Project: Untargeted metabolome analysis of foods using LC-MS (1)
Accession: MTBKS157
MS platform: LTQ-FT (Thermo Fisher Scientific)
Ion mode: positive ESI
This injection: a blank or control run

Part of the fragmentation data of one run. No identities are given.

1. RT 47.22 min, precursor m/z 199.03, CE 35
- above 40% of base peak: 157.98	176.13	181.17
- 10-40%: 97.55	100.17	110.99	113.92	138.87	141.81	143.14	146.27
- below 10%: 99.03	108.17	156.98

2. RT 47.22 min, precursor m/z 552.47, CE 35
- above 40% of base peak: 270.80	297.61	522.47

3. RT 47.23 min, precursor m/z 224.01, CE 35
- above 40% of base peak: 182.88
- 10-40%: 200.97	207.32

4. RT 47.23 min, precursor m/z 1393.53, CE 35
- above 40% of base peak: 469.40	1129.38
- 10-40%: 439.07

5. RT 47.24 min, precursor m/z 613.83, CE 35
- above 40% of base peak: 498.60

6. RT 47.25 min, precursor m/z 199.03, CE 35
- above 40% of base peak: 181.09
- 10-40%: 68.92	70.69	81.06	82.80	96.81	106.96	110.08	122.13	125.14	128.07	134.98	158.00	162.91	168.92	182.10
- below 10%: 85.63	87.29	95.10	98.04	99.92	157.36

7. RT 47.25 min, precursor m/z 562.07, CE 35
- above 40% of base peak: 374.11	518.00

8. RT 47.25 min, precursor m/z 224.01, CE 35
- above 40% of base peak: 182.96
- 10-40%: 177.81	207.16	207.90

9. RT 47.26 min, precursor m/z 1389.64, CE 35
- above 40% of base peak: 585.38	1176.38

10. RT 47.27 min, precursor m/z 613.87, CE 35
- above 40% of base peak: 333.98	563.67

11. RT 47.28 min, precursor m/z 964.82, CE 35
- above 40% of base peak: 440.84

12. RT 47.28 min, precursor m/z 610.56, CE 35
- above 40% of base peak: 519.07	564.37	569.66
